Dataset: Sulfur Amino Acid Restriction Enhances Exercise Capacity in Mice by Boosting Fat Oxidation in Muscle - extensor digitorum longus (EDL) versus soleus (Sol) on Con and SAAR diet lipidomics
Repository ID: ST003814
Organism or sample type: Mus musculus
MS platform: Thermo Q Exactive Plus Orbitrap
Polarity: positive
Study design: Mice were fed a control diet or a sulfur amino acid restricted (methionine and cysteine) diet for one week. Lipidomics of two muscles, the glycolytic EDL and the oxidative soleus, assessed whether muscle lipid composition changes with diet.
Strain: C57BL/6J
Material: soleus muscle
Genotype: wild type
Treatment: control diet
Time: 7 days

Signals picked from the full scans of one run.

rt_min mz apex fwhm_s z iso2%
6.70 442.316 1.8e6 25 - -
6.70 606.348 1.4e6 68 1 -
6.70 696.380 1.4e6 61 - -
6.70 462.269 1.4e6 43 - -
6.70 376.232 1.3e6 73 - -
6.70 430.316 1.2e6 25 - -
6.70 351.216 1.0e6 64 - -
6.70 309.169 9.1e5 20 - -
6.70 703.350 8.9e5 39 - -
6.70 844.453 8.7e5 40 1 -
6.70 650.374 8.2e5 57 - -
6.70 444.331 8.2e5 42 - -
6.70 777.387 7.5e5 32 - -
6.70 392.263 7.4e5 25 - -
6.70 826.443 7.3e5 49 - -
6.70 385.221 7.2e5 57 - -
6.70 786.411 7.2e5 43 - -
6.70 706.437 7.0e5 49 - -
6.70 326.196 7.0e5 14 - -
6.70 399.141 6.8e5 11 - -
6.70 555.277 6.7e5 56 - -
6.70 560.379 6.6e5 59 - -
6.70 544.348 6.1e5 75 - -
6.70 687.355 5.9e5 52 - -
6.70 620.327 5.9e5 54 - -
6.70 830.438 5.7e5 20 - -
6.70 710.431 5.3e5 49 - -
6.70 454.264 5.2e5 11 - -
6.70 798.448 5.0e5 49 - -
6.70 750.427 5.0e5 39 - -
6.70 761.392 4.8e5 34 - -
6.70 842.474 4.4e5 38 - -
6.70 390.212 4.3e5 13 - -
6.70 381.226 4.3e5 52 - -
6.70 759.377 4.3e5 35 - -
6.70 539.282 4.2e5 34 - -
6.70 512.358 4.1e5 56 - -
6.70 711.283 3.9e5 8 - -
6.70 397.221 3.6e5 10 - -
6.70 327.216 3.6e5 60 - -
6.70 826.479 3.4e5 24 - -
6.70 384.237 3.3e5 14 - -
6.70 478.338 3.3e5 52 - -
6.72 325.237 1.5e6 11 - -
6.72 770.416 1.2e6 50 - -
6.72 668.385 1.1e6 45 1 -
6.72 458.274 9.4e5 41 - -
6.72 329.174 9.3e5 15 - -
6.72 740.406 8.6e5 49 - -
6.72 694.400 8.4e5 54 - -
6.72 678.405 6.6e5 77 - -
6.72 604.332 6.1e5 61 - -
6.72 662.410 5.9e5 77 - -
6.72 814.443 5.6e5 46 - -
6.72 780.473 5.1e5 36 - -
6.72 766.421 5.0e5 57 - -
6.72 613.319 4.6e5 50 - -
6.72 704.421 4.5e5 68 - -
6.72 692.421 4.1e5 53 - -
6.72 602.353 3.8e5 82 - -
6.72 660.395 3.8e5 39 - -
6.72 518.368 3.8e5 60 - -
6.72 690.442 3.7e5 53 - -
6.72 840.458 3.6e5 17 - -
6.72 904.510 3.5e5 20 - -
6.72 549.311 3.2e5 17 - -
6.74 664.390 1.3e6 66 1 -
6.74 706.327 1.3e6 17 1 -
6.74 722.432 1.2e6 28 1 -
6.74 311.221 1.2e6 22 - -
6.74 251.127 1.1e6 13 - -
6.74 456.331 1.1e6 29 - -
6.74 316.248 1.0e6 11 - -
6.74 666.369 9.1e5 54 - -
6.74 796.468 8.2e5 39 - -
6.74 632.400 8.1e5 45 - -
6.74 353.232 7.3e5 61 - -
6.74 810.448 7.3e5 57 - -
6.74 724.411 6.7e5 57 - -
6.74 842.438 5.9e5 32 - -
6.74 680.421 5.5e5 81 - -
6.74 722.395 5.4e5 57 - -
6.74 618.348 5.2e5 54 - -
6.74 752.442 5.1e5 64 - -
6.74 588.337 5.0e5 56 - -
6.74 528.353 5.0e5 70 - -
6.74 648.358 4.5e5 60 - -
6.74 572.342 4.4e5 64 - -
6.74 738.390 4.0e5 42 - -
6.74 356.279 4.0e5 14 - -
6.77 412.341 1.2e6 11 - -
6.77 383.242 6.0e5 47 - -
6.77 794.453 5.3e5 56 - -
6.77 384.310 5.2e5 14 - -
6.77 697.383 4.9e5 63 - -
6.77 976.532 4.8e5 17 - -
6.77 417.211 4.4e5 11 - -
6.77 327.195 4.3e5 6 - -
6.77 960.537 4.3e5 18 - -
6.77 764.442 3.7e5 47 - -
6.77 685.340 3.6e5 40 - -
6.79 320.206 2.0e6 10 - -
6.79 645.309 1.5e6 21 1 -
6.79 369.227 1.3e6 17 - -
6.79 532.311 1.3e6 64 - -
6.79 756.401 1.0e6 22 - -
6.79 551.326 1.0e6 39 - -
6.79 738.427 9.9e5 64 1 -
6.79 768.401 9.2e5 32 - -
6.79 620.363 9.2e5 75 - -
6.79 456.295 8.8e5 31 - -
6.79 624.323 8.3e5 15 - -
6.79 530.332 7.8e5 87 - -
6.79 380.227 6.9e5 10 - -
6.79 372.274 6.4e5 78 - -
6.79 425.253 5.8e5 63 - -
6.79 358.295 5.7e5 8 - -
6.79 884.485 5.6e5 38 - -
6.79 331.154 5.5e5 7 - -
6.79 706.400 5.0e5 39 - -
6.79 349.200 4.8e5 54 - -
6.79 796.432 4.8e5 49 - -
6.79 418.222 4.7e5 22 - -
6.79 616.462 4.6e5 11 - -
6.79 391.208 4.5e5 17 - -
6.79 868.490 4.4e5 46 - -
6.79 639.342 4.1e5 15 - -
6.79 958.521 4.1e5 32 - -
6.79 386.326 3.9e5 7 - -
6.79 824.464 3.8e5 39 - -
6.79 602.390 3.6e5 24 - -
6.79 482.347 3.5e5 60 - -
6.81 323.221 1.9e6 11 1 -
6.81 622.343 1.6e6 57 1 -
6.81 335.221 1.5e6 73 - -
6.81 592.332 1.0e6 57 - -
6.81 682.364 9.7e5 45 - -
6.81 430.279 9.0e5 67 - -
6.81 281.210 8.8e5 46 - -
6.81 419.239 8.7e5 14 - -
6.81 662.374 5.9e5 67 - -
6.81 367.247 5.8e5 49 - -
6.81 900.480 5.5e5 39 - -
6.81 410.274 4.8e5 8 - -
6.81 267.231 4.4e5 8 - -
6.81 623.383 3.4e5 17 - -
6.81 515.246 3.4e5 11 - -
6.84 462.305 1.6e6 17 - -
6.84 532.348 1.2e6 56 1 -
6.84 333.167 9.2e5 8 - -
6.84 255.122 8.8e5 8 - -
6.84 902.495 8.3e5 29 1 -
6.84 365.232 5.1e5 42 - -
6.84 511.295 5.0e5 13 - -
6.86 680.385 1.5e6 67 1 -
6.86 293.211 1.1e6 47 - -
6.86 571.272 9.3e5 47 - -
6.86 812.463 8.5e5 50 1 -
6.86 486.342 8.3e5 67 - -
6.86 771.420 4.8e5 49 - -
6.86 780.437 4.7e5 53 - -
6.86 570.348 3.7e5 20 - -
6.86 549.347 3.5e5 6 - -
6.86 667.373 3.1e5 7 - -
6.88 458.311 1.5e6 43 1 -
6.88 272.128 1.5e6 8 - -
6.88 267.195 1.2e6 38 - -
6.88 622.379 1.1e6 73 - -
6.88 594.348 1.1e6 64 - -
6.88 472.326 1.1e6 77 - -
6.88 558.363 9.6e5 43 - -
6.88 484.326 9.4e5 39 - -
6.88 694.364 8.2e5 50 - -
6.88 361.200 7.7e5 8 - -
6.88 736.411 6.7e5 71 - -
6.88 686.395 5.4e5 11 - -
6.88 720.416 5.4e5 70 - -
6.88 620.400 5.3e5 64 - -
6.88 481.240 5.1e5 35 - -
6.88 495.300 5.0e5 10 - -
6.88 616.405 4.6e5 61 - -
6.88 263.164 4.5e5 63 - -
6.88 833.414 3.8e5 29 - -
6.88 407.203 3.8e5 18 - -
6.88 383.182 3.5e5 6 - -
6.88 688.426 3.3e5 13 - -
6.88 766.458 3.0e5 10 - -
6.91 265.216 1.8e6 28 - -
6.91 828.458 1.2e6 36 1 -
6.91 311.200 1.1e6 10 - -
6.91 674.504 5.9e5 15 - -
6.91 886.500 5.9e5 32 - -
6.91 530.368 4.9e5 74 - -
6.91 499.290 3.5e5 17 - -
6.91 882.469 3.5e5 17 - -
6.91 604.405 3.2e5 36 - -
6.93 546.363 7.4e5 54 - -
6.93 289.179 6.3e5 38 - -
6.93 290.269 6.0e5 8 - -
6.93 252.102 4.5e5 6 - -
6.93 854.474 3.8e5 31 - -
6.93 326.196 3.8e5 6 - -
6.95 648.395 1.4e6 46 1 -
6.95 283.226 6.9e5 24 - -
6.95 269.174 5.6e5 39 - -
6.95 755.425 5.5e5 43 - -
6.95 550.286 4.9e5 32 - -
6.95 327.180 4.3e5 8 - -
6.95 381.263 4.3e5 33 - -
6.95 279.159 3.7e5 11 - -
6.95 694.437 3.5e5 11 - -
6.95 452.337 3.3e5 10 - -
6.95 425.214 3.3e5 10 - -
6.95 445.299 3.1e5 6 - -
6.95 441.209 2.8e5 7 - -
6.95 424.305 2.8e5 7 - -
6.95 483.294 2.7e5 15 - -
6.98 378.248 4.9e5 13 - -
6.98 478.280 4.4e5 15 - -
6.98 437.258 3.9e5 13 - -
6.98 852.495 3.3e5 46 - -
6.98 676.426 3.1e5 17 - -
6.98 817.419 3.0e5 8 - -
6.98 283.190 3.0e5 8 - -
7.00 404.264 2.5e6 21 1 -
7.00 279.195 9.7e5 36 - -
7.00 291.195 7.9e5 77 - -
7.00 474.342 6.3e5 43 - -
7.00 351.252 5.8e5 60 - -
7.00 319.190 4.5e5 74 - -
7.00 778.458 4.1e5 59 - -
7.00 489.225 3.9e5 11 - -
7.00 419.283 3.3e5 13 - -
7.00 928.512 3.1e5 15 - -
7.00 382.331 3.0e5 7 - -
7.00 540.389 2.9e5 77 - -
7.02 754.421 1.4e6 47 - -
7.02 383.279 1.1e6 10 - -
7.02 608.327 1.1e6 57 1 -
7.02 500.321 9.7e5 64 1 -
7.02 386.289 7.5e5 57 - -
7.02 500.358 7.0e5 84 - -
7.02 456.368 6.2e5 13 - -
7.02 251.128 5.3e5 8 - -
7.02 355.247 5.0e5 20 - -
7.02 870.469 4.9e5 39 - -
7.02 369.263 4.8e5 29 - -
7.02 414.227 4.7e5 6 - -
7.02 454.352 4.4e5 67 - -
7.02 556.384 4.3e5 61 - -
7.02 255.159 3.5e5 11 - -
7.02 762.463 3.1e5 15 - -
7.02 586.395 3.1e5 39 - -
7.02 316.284 2.7e5 7 - -
7.05 320.206 2.0e6 10 - -
7.05 277.216 1.2e6 27 - -
7.05 458.181 7.6e5 21 - -
7.05 482.384 3.7e5 42 - -
7.05 409.294 3.2e5 59 - -
7.05 549.347 2.8e5 7 - -
7.07 394.295 1.1e6 13 - -
7.07 732.546 8.7e5 13 1 -
7.07 259.133 5.4e5 7 - -
7.07 409.258 5.2e5 49 - -
7.07 514.374 4.8e5 77 - -
7.07 388.305 4.7e5 13 - -
7.07 544.384 4.7e5 81 - -
7.07 430.258 4.4e5 8 - -
7.07 392.227 3.9e5 6 - -
7.07 415.211 2.9e5 6 - -
7.09 375.206 1.7e6 7 - -
7.09 389.185 1.4e6 8 1 -
7.09 574.358 9.9e5 91 1 -
7.09 253.195 7.8e5 11 - -
7.09 477.335 7.1e5 59 - -
7.09 554.353 2.7e5 17 - -
7.09 363.156 2.6e5 11 - -
7.12 271.205 1.9e6 84 1 -
7.12 271.169 1.4e6 10 - -
7.12 427.268 3.1e5 7 - -
7.12 350.232 2.9e5 26 - -
7.12 483.256 2.9e5 10 - -
7.14 281.174 1.0e6 15 - -
7.14 497.235 5.1e5 21 - -
7.14 419.247 3.3e5 6 - -
7.14 253.158 3.0e5 6 - -
7.14 263.128 2.8e5 7 - -
7.14 325.273 2.7e5 6 - -
7.14 449.250 2.6e5 7 - -
7.16 322.237 1.8e6 10 1 -
7.16 315.135 1.4e6 10 - -
7.16 261.221 1.0e6 13 - -
7.16 342.299 8.4e5 10 - -
7.16 396.346 7.8e5 10 - -
7.16 570.378 7.0e5 7 - -
7.16 292.234 4.8e5 13 - -
7.16 334.310 4.3e5 6 - -
7.16 465.245 4.1e5 17 - -
7.16 398.362 3.2e5 8 - -
7.16 381.164 3.1e5 10 - -
7.16 591.357 2.7e5 8 - -
7.16 395.242 2.6e5 10 - -
7.19 790.587 1.1e6 11 1 -
7.19 298.346 1.1e6 8 - -
7.19 279.191 1.0e6 10 - -
7.19 384.346 5.7e5 11 - -
7.19 426.284 4.8e5 57 - -
7.19 496.311 4.8e5 27 - -
7.19 344.162 4.2e5 10 - -
7.19 401.216 3.4e5 11 - -
7.19 910.611 3.1e5 8 2 -
7.19 288.252 2.9e5 10 - -
7.19 425.289 2.8e5 47 - -
7.21 267.174 1.9e6 10 - -
7.21 285.184 1.9e6 33 - -
7.21 343.190 8.0e5 13 - -
7.21 304.284 6.0e5 14 - -
7.21 866.585 4.0e5 10 2 -
7.21 886.464 3.8e5 17 - -
7.21 888.598 3.1e5 8 - -
7.21 688.426 2.8e5 21 - -
7.21 423.273 2.8e5 20 - -
7.23 287.164 2.4e6 10 1 -
7.23 305.211 1.2e6 80 1 -
7.23 363.206 8.7e5 8 - -
7.23 365.268 7.8e5 18 - -
7.23 259.205 4.5e5 115 - -
7.23 330.206 3.5e5 6 - -
7.23 266.154 3.3e5 6 - -
7.23 845.074 2.8e5 8 - -
7.26 283.168 1.8e6 10 1 -
7.26 484.254 1.6e6 10 - -
7.26 361.190 3.3e5 8 - -
7.26 822.559 3.1e5 10 2 -
7.26 558.421 3.0e5 8 - -
7.26 302.268 3.0e5 17 - -
7.26 588.410 2.8e5 46 - -
7.26 762.463 2.6e5 15 - -
7.28 253.179 1.6e6 11 1 -
7.28 414.321 1.2e6 18 1 -
7.28 341.268 5.2e5 28 - -
7.28 308.230 3.6e5 17 - -
7.28 344.279 3.4e5 11 - -
7.28 336.225 3.1e5 53 - -
7.28 778.533 2.9e5 7 - -
7.28 510.379 2.7e5 53 - -
7.28 438.321 2.6e5 25 - -
7.28 586.358 2.5e5 11 - -
7.30 269.165 9.1e5 8 - -
7.30 848.630 7.5e5 11 1 -
7.30 272.294 5.0e5 18 - -
7.30 357.203 4.4e5 21 - -
7.30 406.279 4.2e5 31 - -
7.30 724.449 3.7e5 17 - -
7.30 341.174 3.4e5 10 - -
7.30 452.373 3.0e5 14 - -
7.30 618.421 2.7e5 31 - -
7.33 313.216 1.7e6 11 1 -
7.33 251.164 1.4e6 22 1 -
7.33 281.189 7.5e5 11 - -
7.33 484.363 5.9e5 77 - -
7.33 332.243 5.0e5 25 - -
7.33 420.310 3.3e5 6 - -
7.33 600.410 3.0e5 39 - -
7.33 556.420 2.8e5 52 - -
7.35 293.247 2.4e6 17 1 -
7.35 310.201 2.2e6 14 1 -
7.35 361.234 1.2e6 15 1 -
7.35 516.316 1.2e6 73 1 -
7.35 363.170 1.1e6 8 - -
7.35 423.214 1.1e6 15 1 -
7.35 422.274 7.5e5 14 - -
7.35 325.179 5.0e5 7 - -
7.35 556.441 4.6e5 10 - -
7.35 812.427 4.3e5 49 - -
7.35 512.394 3.8e5 74 - -
7.35 660.352 3.8e5 8 - -
7.35 411.273 3.7e5 36 - -
7.35 411.310 3.5e5 38 - -
7.35 558.400 3.4e5 64 - -
7.35 540.353 2.6e5 35 - -
7.37 367.284 1.7e6 11 1 -
7.37 307.226 1.6e6 24 - -
7.37 381.299 1.2e6 11 - -
7.37 353.268 1.1e6 29 - -
7.37 695.449 1.1e6 8 1 -
7.37 410.326 1.0e6 14 - -
7.37 424.342 8.4e5 11 - -
7.37 448.269 7.1e5 13 - -
7.37 379.284 6.9e5 24 - -
7.37 512.415 6.4e5 8 - -
7.37 426.357 6.2e5 17 - -
7.37 349.236 5.0e5 40 - -
7.37 369.299 4.7e5 11 - -
7.37 468.404 4.6e5 13 - -
7.37 393.299 4.0e5 47 - -
7.37 470.368 3.9e5 11 - -
7.37 327.252 3.8e5 21 - -
7.37 704.515 3.4e5 7 - -
7.37 570.400 2.7e5 49 - -
